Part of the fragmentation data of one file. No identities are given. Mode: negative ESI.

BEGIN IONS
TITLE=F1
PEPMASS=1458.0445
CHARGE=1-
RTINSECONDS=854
152.9964 38
255.2327 5
281.2198 5
281.2488 100
281.2784 4
283.2642 50
417.2404 23
419.2546 15
435.2515 6
699.4987 29
701.5132 26
1458.0450 70
END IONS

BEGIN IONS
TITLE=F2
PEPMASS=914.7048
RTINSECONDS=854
78.9586 70
96.9697 88
216.9287 56
311.1039 40
566.7373 100
584.7504 86
600.1078 52
620.7720 84
END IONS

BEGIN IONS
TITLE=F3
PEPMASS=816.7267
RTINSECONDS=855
78.9589 59
96.9697 80
112.9569 47
459.7794 56
548.7316 55
566.7379 100
584.7476 54
683.2422 48
END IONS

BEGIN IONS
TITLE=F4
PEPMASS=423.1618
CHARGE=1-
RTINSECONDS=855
325.1848 100
325.9662 15
END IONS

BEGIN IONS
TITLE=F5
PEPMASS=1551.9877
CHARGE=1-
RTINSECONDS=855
179.8918 5
255.2325 8
281.2480 11
283.2643 12
310.7401 5
536.7623 6
831.4614 9
859.4932 8
1029.6763 7
1454.0001 100
END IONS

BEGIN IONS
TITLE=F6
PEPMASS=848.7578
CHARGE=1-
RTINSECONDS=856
96.9696 35
145.9869 15
176.9367 19
194.9465 68
249.0175 18
282.1163 17
368.9215 17
413.4587 16
438.8329 23
440.0089 18
456.8462 100
656.4081 18
671.7648 19
END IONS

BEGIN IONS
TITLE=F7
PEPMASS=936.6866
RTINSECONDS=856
96.9697 100
297.0454 57
413.0736 67
445.1852 59
529.4968 64
543.2462 58
668.6864 63
857.7997 68
END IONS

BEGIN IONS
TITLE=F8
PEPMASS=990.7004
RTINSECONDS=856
72.0867 24
78.9274 26
96.9694 28
124.0829 24
169.1044 30
294.2236 27
562.7628 46
598.7840 100
END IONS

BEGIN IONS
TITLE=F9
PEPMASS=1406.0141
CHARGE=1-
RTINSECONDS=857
96.9695 15
120.8882 8
145.9512 8
152.9958 48
255.2324 100
281.2485 11
283.2634 43
391.2246 12
521.6676 9
673.4795 33
675.5059 15
900.2537 11
1301.4232 9
1406.0228 81
END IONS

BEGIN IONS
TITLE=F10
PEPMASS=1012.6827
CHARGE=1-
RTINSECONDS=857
88.0327 52
96.9693 56
132.8848 46
566.7399 100
584.7405 67
718.7446 67
943.9142 59
END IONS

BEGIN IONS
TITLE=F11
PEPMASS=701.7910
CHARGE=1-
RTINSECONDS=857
79.9137 9
96.9695 100
145.1137 11
176.9360 44
194.9464 86
326.7718 12
334.9918 12
423.0900 11
END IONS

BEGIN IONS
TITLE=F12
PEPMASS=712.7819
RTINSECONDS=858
73.0075 11
91.0773 14
96.9695 100
176.9362 64
188.7750 13
194.9465 92
284.9186 12
END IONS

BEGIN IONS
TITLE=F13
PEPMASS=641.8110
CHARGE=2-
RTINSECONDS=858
91.3255 17
96.9695 78
176.9357 60
194.9463 100
216.9286 37
291.0968 9
336.8867 9
411.9507 11
456.8490 9
460.8251 11
485.3964 10
500.8081 9
544.7562 30
562.7665 29
576.8058 12
580.7745 33
598.7897 72
696.7633 48
END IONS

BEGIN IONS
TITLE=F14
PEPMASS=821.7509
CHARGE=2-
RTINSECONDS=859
127.4407 10
139.6989 9
154.6679 11
176.9355 63
194.9466 100
198.9181 20
216.9281 27
284.1180 14
480.6770 15
488.4785 16
627.6948 19
762.7141 27
824.6688 21
842.6629 19
860.6911 37
958.6642 77
1171.6475 23
1384.9633 31
END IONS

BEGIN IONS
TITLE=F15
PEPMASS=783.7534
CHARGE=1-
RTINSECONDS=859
78.9590 15
96.9694 100
124.8683 12
176.9363 29
194.9473 20
397.9944 13
END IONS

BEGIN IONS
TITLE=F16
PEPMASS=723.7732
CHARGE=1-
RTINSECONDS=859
59.0636 8
73.9226 9
78.9589 12
83.0046 9
91.0355 9
96.1089 9
96.9697 100
102.9152 11
176.9362 40
194.9467 45
216.9280 11
250.0356 10
409.4505 10
END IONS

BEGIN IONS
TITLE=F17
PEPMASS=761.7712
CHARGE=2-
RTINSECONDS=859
147.4788 9
153.4968 11
154.4737 12
176.9366 44
192.0951 9
194.9467 100
198.9178 13
216.9295 13
421.9029 11
560.0778 12
704.7175 15
722.7203 17
740.7302 19
838.7092 68
END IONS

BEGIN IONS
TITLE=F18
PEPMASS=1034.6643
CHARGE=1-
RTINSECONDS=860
114.8656 66
186.2122 54
304.8782 67
308.2466 68
527.4913 62
656.9373 66
668.6866 100
END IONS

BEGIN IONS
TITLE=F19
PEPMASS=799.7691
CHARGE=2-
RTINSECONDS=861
175.6170 12
176.9356 33
194.9462 100
221.4136 12
243.0426 12
292.5940 12
355.2652 14
418.8535 16
493.4542 15
516.6394 17
620.7653 25
707.1462 20
718.7495 87
816.7273 72
1048.3879 18
1270.1931 19
1318.8264 19
1319.1965 18
END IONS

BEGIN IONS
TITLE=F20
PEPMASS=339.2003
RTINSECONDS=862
96.9695 2
198.9192 2
200.9225 2
302.8693 3
339.1999 100
END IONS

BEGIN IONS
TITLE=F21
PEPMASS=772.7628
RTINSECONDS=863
96.9695 71
176.9361 47
194.9468 53
198.9174 11
216.9285 17
294.7189 9
406.7411 12
420.8245 13
424.7969 60
442.8048 95
460.8177 100
478.8289 96
522.7717 35
540.7859 12
558.7951 38
576.8087 16
615.8469 10
654.9930 10
END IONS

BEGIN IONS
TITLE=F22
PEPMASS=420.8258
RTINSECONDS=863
53.9371 14
69.0075 18
80.9649 100
243.2771 16
END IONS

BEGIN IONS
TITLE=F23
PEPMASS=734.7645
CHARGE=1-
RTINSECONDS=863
78.9588 24
96.9698 100
106.0208 12
132.0458 13
176.9367 50
194.9464 49
216.9288 19
258.8685 12
310.1597 12
394.1968 13
536.8287 16
550.3657 13
END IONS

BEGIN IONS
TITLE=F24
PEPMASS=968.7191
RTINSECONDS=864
96.9698 55
176.9359 30
185.8808 18
194.9465 65
245.2077 15
460.8214 25
478.8270 22
533.0605 16
576.8061 100
893.1832 17
END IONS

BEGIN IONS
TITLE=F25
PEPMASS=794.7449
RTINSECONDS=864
96.9697 100
176.9373 35
194.9466 25
198.9173 21
254.1268 17
365.1071 16
464.7888 65
526.7427 92
544.7540 86
562.7665 67
580.7781 66
598.7883 65
END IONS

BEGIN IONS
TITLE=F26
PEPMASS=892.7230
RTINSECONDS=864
78.9588 15
90.9901 15
96.9695 100
194.9476 21
198.9189 18
212.7625 15
216.9287 15
236.2899 15
285.9800 16
482.8008 21
483.8656 18
526.7425 25
544.7556 67
562.7677 30
580.7779 77
598.7880 89
END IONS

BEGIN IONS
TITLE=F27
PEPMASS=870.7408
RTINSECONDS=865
83.0294 18
91.1207 19
96.9693 100
115.1282 17
155.8183 21
176.9363 32
194.9461 82
243.1946 19
318.8770 24
424.7937 26
442.8068 45
460.8190 74
462.3759 21
478.8293 39
542.4986 22
576.8038 98
END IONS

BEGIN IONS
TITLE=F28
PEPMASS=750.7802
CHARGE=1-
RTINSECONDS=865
91.0345 6
96.9696 43
114.0082 5
117.0100 5
176.9362 31
194.9469 41
216.9286 36
231.8753 6
318.8760 21
336.8881 13
402.8147 13
420.8268 47
438.8363 44
456.8473 100
527.0422 6
721.1403 6
END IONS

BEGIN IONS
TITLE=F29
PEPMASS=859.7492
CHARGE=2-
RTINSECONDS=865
119.1580 7
119.8967 7
119.9063 8
148.9334 8
176.9365 100
194.9465 82
216.9254 10
533.5547 16
553.4517 13
570.8356 14
722.7235 23
740.7309 69
838.7079 57
936.6832 72
1659.0741 18
END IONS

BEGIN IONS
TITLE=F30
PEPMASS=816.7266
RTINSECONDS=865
78.9587 23
96.9695 100
198.9193 20
216.9267 21
313.0185 19
339.7785 18
360.8579 22
369.8816 20
548.7252 27
566.7405 44
584.7469 30
END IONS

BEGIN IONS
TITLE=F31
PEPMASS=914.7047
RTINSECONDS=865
78.9589 56
96.9694 82
194.9470 44
250.9109 44
487.8877 51
566.7349 67
584.7487 100
602.7536 52
620.7726 58
END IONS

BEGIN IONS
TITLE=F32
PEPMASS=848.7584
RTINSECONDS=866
96.9695 57
120.8686 13
194.9469 77
236.7837 14
411.2771 16
420.8275 19
438.8323 30
456.8487 100
541.0389 21
554.8207 18
END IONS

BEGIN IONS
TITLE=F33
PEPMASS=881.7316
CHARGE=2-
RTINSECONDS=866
146.0764 18
157.2966 21
167.5597 19
176.9357 58
194.9467 100
216.9281 37
296.9655 28
494.0051 25
578.7892 43
587.7980 97
659.3420 28
679.3600 30
730.4905 31
END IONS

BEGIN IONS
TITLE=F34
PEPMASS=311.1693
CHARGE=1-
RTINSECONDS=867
183.0119 2
311.1692 100
END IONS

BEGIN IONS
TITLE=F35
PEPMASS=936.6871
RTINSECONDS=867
73.9960 64
91.0244 71
96.8993 68
96.9696 100
495.5711 72
650.6790 98
651.4846 71
668.6920 85
END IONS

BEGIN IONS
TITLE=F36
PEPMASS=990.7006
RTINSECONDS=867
78.9588 20
96.9694 45
176.9365 29
194.9472 38
216.9273 27
240.7433 23
248.8020 22
262.1715 20
397.8146 24
506.4271 24
544.7570 41
562.7675 32
567.3731 27
598.7896 100
601.4014 26
696.7634 29
855.9462 23
945.7536 26
END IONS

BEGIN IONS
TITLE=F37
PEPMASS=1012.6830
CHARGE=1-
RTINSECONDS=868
85.0126 58
159.9337 56
346.0044 60
367.0298 53
473.3158 63
566.7374 97
584.7482 87
602.7584 100
718.7623 59
END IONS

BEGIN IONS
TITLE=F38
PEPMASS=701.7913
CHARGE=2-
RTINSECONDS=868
96.9696 68
97.1208 7
134.4156 8
140.9069 8
176.9355 46
194.9466 100
216.9280 14
314.9058 12
394.6664 7
539.8726 8
584.7468 13
605.2651 8
620.7700 14
664.7250 13
682.7303 13
693.0851 9
718.7463 53
816.7170 10
END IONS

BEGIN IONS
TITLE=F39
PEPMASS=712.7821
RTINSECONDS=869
53.9839 8
96.9695 100
165.8344 10
176.9358 48
191.9761 10
194.9459 74
242.8995 11
END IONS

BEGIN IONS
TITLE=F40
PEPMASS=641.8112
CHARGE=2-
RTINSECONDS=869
96.9697 70
106.9127 6
146.2444 8
154.8634 7
176.9353 50
194.9466 100
216.9279 13
231.7549 7
273.3811 7
289.8593 6
526.7435 8
544.7538 26
562.7669 26
576.8048 7
580.7785 38
598.7870 53
678.7549 12
696.7688 49
END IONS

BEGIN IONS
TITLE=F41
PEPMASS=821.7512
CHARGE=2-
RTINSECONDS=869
156.9058 12
160.8972 11
176.9359 98
194.9465 100
216.9287 21
438.9318 19
806.6539 32
824.6684 29
842.6685 29
860.6935 40
953.8176 21
954.4010 22
958.6667 92
976.2386 22
END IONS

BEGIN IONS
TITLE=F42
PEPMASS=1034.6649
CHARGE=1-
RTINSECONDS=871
78.9590 47
96.9696 100
176.9357 47
185.8447 38
194.9466 45
209.9929 38
324.1503 44
428.9611 42
668.6880 58
704.7128 68
731.9679 44
END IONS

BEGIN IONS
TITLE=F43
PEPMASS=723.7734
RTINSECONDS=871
53.0363 8
77.9358 7
78.9586 17
86.0615 8
96.9698 100
156.1072 10
162.1808 11
176.9357 53
191.8176 9
194.9467 59
216.9276 15
251.1375 10
615.2048 10
700.7526 10
END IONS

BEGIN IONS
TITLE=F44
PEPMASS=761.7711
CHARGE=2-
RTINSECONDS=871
139.5399 8
143.1375 6
153.8105 7
161.5983 6
176.9370 60
194.9464 100
243.2852 7
261.6494 7
308.5349 8
476.3885 7
668.6844 10
686.7014 14
722.7216 28
740.7291 37
838.7062 52
1169.3704 10
1285.8438 9
END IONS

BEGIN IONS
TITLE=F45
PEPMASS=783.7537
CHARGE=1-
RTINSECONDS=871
78.9590 13
96.9696 100
176.9370 44
194.9464 27
221.1664 13
456.4607 13
533.4106 15
541.0266 15
646.5126 15
END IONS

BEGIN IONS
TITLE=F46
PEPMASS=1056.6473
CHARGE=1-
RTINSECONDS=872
74.9284 60
78.9587 54
96.9693 100
116.9948 64
164.0000 60
172.8644 75
210.8154 67
212.9748 64
549.1439 70
762.7128 98
END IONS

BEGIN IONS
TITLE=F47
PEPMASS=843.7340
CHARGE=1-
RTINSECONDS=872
78.9585 25
78.9934 16
84.9655 15
87.8675 21
96.9695 100
101.0808 18
174.0992 18
176.9359 31
194.9464 22
216.9278 76
442.0739 17
END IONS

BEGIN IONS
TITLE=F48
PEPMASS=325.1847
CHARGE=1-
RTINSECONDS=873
91.3239 2
117.9830 1
183.0123 3
325.1845 100
END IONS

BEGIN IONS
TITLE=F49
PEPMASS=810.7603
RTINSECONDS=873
78.9588 12
96.9694 81
103.8473 11
176.9359 63
194.9464 100
362.8314 11
389.2181 10
403.1887 11
416.0309 11
482.9650 11
546.9281 12
END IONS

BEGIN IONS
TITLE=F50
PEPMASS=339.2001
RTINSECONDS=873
78.9587 3
84.0467 2
96.9694 3
189.1693 2
200.9228 6
302.8708 3
339.2001 100
END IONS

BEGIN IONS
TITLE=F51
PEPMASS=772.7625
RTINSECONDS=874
78.9588 11
96.9696 79
168.0776 7
176.9361 51
194.9463 45
198.9188 9
216.9290 23
300.8651 8
318.8782 14
420.8276 10
424.7986 51
442.8078 100
449.8098 7
460.8180 80
478.8290 73
522.7737 14
558.7979 27
576.8070 37
END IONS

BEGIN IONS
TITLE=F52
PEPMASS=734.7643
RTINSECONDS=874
60.0927 7
74.0381 6
78.9588 10
90.9236 6
96.9694 100
118.9333 7
139.8587 7
170.9326 8
176.9366 35
194.9465 47
198.9178 17
216.9281 15
255.8333 8
443.2582 8
END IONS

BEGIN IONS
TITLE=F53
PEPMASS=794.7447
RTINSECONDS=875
78.9587 24
96.9700 93
176.9360 44
194.9468 20
195.1881 11
198.9187 20
216.9290 22
280.3117 10
442.8097 16
464.7882 43
482.7970 12
500.8109 17
526.7448 92
544.7573 100
562.7724 22
580.7746 53
598.7879 37
END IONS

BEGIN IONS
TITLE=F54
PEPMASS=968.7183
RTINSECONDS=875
78.9589 18
91.0486 12
96.9696 68
176.9362 26
194.9468 62
216.9272 13
378.0011 12
386.8125 11
442.8067 25
460.8196 44
478.8283 46
492.8637 13
576.8062 100
760.2886 11
END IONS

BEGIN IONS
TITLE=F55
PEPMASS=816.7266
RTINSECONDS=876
78.9585 34
90.9672 24
96.9697 100
123.8402 27
182.2348 24
198.9187 34
548.7286 40
566.7352 46
584.7536 31
626.6860 25
740.1700 29
767.5003 24
END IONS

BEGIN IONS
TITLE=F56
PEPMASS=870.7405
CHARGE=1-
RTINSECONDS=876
78.9586 14
96.9696 82
97.9703 13
176.9362 71
194.9469 90
216.9303 19
247.2691 17
315.1950 16
326.3986 14
442.8074 87
460.8154 88
477.6918 17
478.8282 79
558.7936 21
576.8098 100
642.5112 19
END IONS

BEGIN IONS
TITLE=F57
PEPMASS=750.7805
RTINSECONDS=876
78.9589 6
96.9695 57
176.9360 21
194.9469 46
198.9183 8
216.9284 25
318.8763 16
336.8888 9
361.4441 4
402.8157 8
408.0817 6
420.8247 42
438.8383 28
456.8476 100
END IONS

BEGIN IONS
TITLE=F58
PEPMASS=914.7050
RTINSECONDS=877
78.9589 30
96.9696 41
194.9476 25
198.9170 30
216.9294 23
329.1274 20
351.2123 20
398.0286 21
464.7952 21
566.7379 100
584.7427 25
602.7675 28
620.7687 34
646.6981 27
682.7260 27
718.7491 30
755.3064 20
793.4307 19
END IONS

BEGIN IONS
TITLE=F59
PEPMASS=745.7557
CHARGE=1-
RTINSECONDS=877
78.9589 15
96.9696 100
105.8682 10
116.1001 7
160.9899 9
176.9361 18
187.1373 8
194.9479 18
198.9180 15
216.9289 18
657.4659 8
END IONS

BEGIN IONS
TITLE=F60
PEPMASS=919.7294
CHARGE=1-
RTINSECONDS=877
78.9588 25
96.9697 100
113.8431 11
176.9364 64
194.9470 91
198.9179 18
216.9283 15
233.1575 16
267.8143 13
331.4103 14
339.8187 15
541.0079 15
723.6670 15
741.6105 23
END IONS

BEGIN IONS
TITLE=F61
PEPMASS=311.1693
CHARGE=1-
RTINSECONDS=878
91.3253 1
183.0122 3
311.1692 100
END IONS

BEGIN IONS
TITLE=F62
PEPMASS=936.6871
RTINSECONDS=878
78.9589 51
90.8880 27
96.9697 94
109.1146 26
650.6727 31
668.6848 37
686.7043 54
704.7072 100
722.7245 52
911.9237 31
923.9200 33
END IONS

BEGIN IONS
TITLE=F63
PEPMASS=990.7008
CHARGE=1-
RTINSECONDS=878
96.9699 57
121.9136 13
176.9370 20
194.9465 16
198.9181 29
236.1554 15
341.9268 13
491.2512 15
544.7546 51
562.7633 17
567.0886 13
598.7866 100
696.7624 16
807.5864 14
END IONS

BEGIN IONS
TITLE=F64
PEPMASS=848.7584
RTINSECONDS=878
64.0120 10
71.0986 12
74.8913 11
96.9696 55
176.9366 29
194.9468 100
278.7305 14
331.8970 13
420.8246 27
429.7334 15
434.4098 14
438.8370 29
456.8464 84
470.8947 13
523.6389 13
530.4899 13
END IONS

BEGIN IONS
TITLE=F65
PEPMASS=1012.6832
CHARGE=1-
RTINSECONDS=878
96.9695 93
122.0049 44
566.7401 100
584.7471 66
620.7670 81
718.7498 81
END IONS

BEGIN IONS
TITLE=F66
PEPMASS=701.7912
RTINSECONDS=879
76.9638 9
78.9587 16
96.9695 100
132.8481 11
176.9362 58
194.9469 86
216.9279 11
649.4308 13
END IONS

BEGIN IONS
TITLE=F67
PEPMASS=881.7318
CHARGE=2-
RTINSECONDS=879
125.1067 10
140.3541 11
141.2688 12
143.8798 12
165.1415 12
176.9363 27
194.9464 100
216.9280 36
252.1118 16
256.0703 16
408.6369 19
445.6668 18
458.1047 17
587.7960 27
776.0266 23
980.6519 83
END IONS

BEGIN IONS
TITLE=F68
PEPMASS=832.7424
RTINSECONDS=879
73.9624 14
96.9697 100
113.8478 16
176.9360 65
194.9475 20
243.2091 17
345.3721 19
357.6566 21
419.6899 20
581.0732 22
END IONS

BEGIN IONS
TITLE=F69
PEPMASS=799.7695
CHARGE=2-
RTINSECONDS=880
176.9361 51
194.9469 84
223.1947 11
287.8391 12
292.9234 10
382.8312 10
590.3887 12
602.7583 15
620.7656 44
664.7257 13
682.7289 16
690.4684 12
700.7273 15
718.7472 100
816.7273 62
852.4678 12
968.7078 11
1020.1801 14
END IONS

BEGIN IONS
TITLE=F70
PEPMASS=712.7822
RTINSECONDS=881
63.0759 10
78.9584 17
96.9697 93
176.9361 72
194.1647 11
194.9468 100
195.8602 11
224.9178 12
527.1652 12
541.3299 13
END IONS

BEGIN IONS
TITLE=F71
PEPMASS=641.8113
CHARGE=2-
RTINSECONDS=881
96.9695 100
176.9358 45
194.9464 98
216.9288 11
304.1853 7
336.8855 8
379.3725 7
460.8187 9
526.7454 9
535.7795 10
544.7597 23
562.7653 16
580.7805 53
598.7870 80
655.9609 9
656.6541 8
696.7648 53
888.2615 8
END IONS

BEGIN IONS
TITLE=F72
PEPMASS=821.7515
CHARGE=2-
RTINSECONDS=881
176.9356 78
194.9466 100
198.9182 11
216.9288 23
230.6926 15
330.6057 12
502.7000 16
541.5807 13
559.2770 14
690.6563 16
744.7134 18
762.7094 22
794.4137 18
806.6680 25
860.6876 58
944.5331 18
958.6690 76
963.9771 14
END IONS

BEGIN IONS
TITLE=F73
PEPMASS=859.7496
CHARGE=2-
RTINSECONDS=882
125.9154 6
159.8773 6
173.2041 6
176.9362 37
177.0089 6
186.1161 7
194.9465 100
213.1511 7
247.1927 8
294.4832 7
351.7617 9
457.7017 10
458.7471 11
498.3058 10
740.7314 47
838.7083 51
936.6795 50
1008.3522 11
END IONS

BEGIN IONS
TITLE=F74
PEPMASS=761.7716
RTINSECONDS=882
72.0236 11
78.9587 18
93.0589 11
96.9696 100
176.9217 10
176.9364 54
183.9551 12
194.9468 94
216.9279 14
241.2364 13
295.3098 12
336.7741 14
350.3745 13
443.0009 11
480.7491 14
622.1295 13
END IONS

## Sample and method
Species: Homo sapiens
MS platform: Thermo Q Exactive Orbitrap
Extract: butanol-methanol (1:1)
Method: negative polarity, reversed-phase C18
Strain: LNCaP AI
Material: LNCaP AI cells
Sample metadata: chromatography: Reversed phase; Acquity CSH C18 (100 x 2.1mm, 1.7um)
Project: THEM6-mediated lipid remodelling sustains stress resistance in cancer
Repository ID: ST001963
